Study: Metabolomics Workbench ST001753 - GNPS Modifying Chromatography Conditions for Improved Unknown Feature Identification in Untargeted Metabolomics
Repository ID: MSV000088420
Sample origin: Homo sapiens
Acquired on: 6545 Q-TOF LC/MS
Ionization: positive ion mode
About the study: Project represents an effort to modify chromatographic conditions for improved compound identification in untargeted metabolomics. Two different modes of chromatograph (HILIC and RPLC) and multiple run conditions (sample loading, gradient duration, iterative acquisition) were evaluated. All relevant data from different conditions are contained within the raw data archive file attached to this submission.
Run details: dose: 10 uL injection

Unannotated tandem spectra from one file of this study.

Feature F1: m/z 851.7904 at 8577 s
Dominant (above 25% of base peak) | 552.508 / 577.518 / 578.520
Intermediate (5-25%) | 46.066 / 551.502 / 553.505 / 579.523 / 851.784

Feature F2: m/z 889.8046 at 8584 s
Dominant (above 25% of base peak) | 589.517 / 590.521 / 603.537 / 604.537 / 889.801
Intermediate (5-25%) | 46.066 / 591.526 / 592.537 / 602.521 / 872.776
Minor (below 5%) | 601.520

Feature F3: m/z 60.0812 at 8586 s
Dominant (above 25% of base peak) | 44.050 / 45.058
Intermediate (5-25%) | 43.018 / 60.082

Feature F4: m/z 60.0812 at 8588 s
Dominant (above 25% of base peak) | 44.050 / 45.058
Intermediate (5-25%) | 43.018 / 60.081

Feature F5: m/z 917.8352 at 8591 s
Dominant (above 25% of base peak) | 46.065
Intermediate (5-25%) | 47.069 / 917.835

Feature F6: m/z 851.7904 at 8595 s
Dominant (above 25% of base peak) | 552.506 / 577.518 / 578.521
Intermediate (5-25%) | 551.503 / 579.525 / 851.787

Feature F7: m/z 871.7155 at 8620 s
Dominant (above 25% of base peak) | 871.713
Minor (below 5%) | 113.135 / 195.134 / 321.246 / 481.398 / 567.598 / 572.474 / 574.499 / 575.500 / 589.450 / 590.498 / 598.476 / 599.487 / 601.521 / 615.490 / 628.532 / 642.470 / 738.585 / 758.622 / 829.683 / 838.678 / 839.963

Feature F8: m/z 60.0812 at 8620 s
Dominant (above 25% of base peak) | 44.050
Intermediate (5-25%) | 45.058 / 60.081

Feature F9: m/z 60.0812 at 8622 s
Dominant (above 25% of base peak) | 44.050 / 45.058 / 60.081
Minor (below 5%) | 43.018

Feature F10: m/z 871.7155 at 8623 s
Dominant (above 25% of base peak) | 871.714
Minor (below 5%) | 64.978 / 261.216 / 523.473 / 575.506 / 608.551 / 668.651 / 726.940

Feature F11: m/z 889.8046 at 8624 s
Dominant (above 25% of base peak) | 589.517 / 590.520 / 591.531 / 592.536 / 602.519 / 604.538 / 616.537 / 889.802
Intermediate (5-25%) | 263.239 / 563.492 / 576.506 / 593.540 / 601.513 / 603.530 / 605.535 / 615.538 / 872.769
Minor (below 5%) | 265.249 / 268.268 / 353.302 / 575.501 / 630.542

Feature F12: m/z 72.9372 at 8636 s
Dominant (above 25% of base peak) | 55.934 / 72.937
Intermediate (5-25%) | 45.034 / 46.067
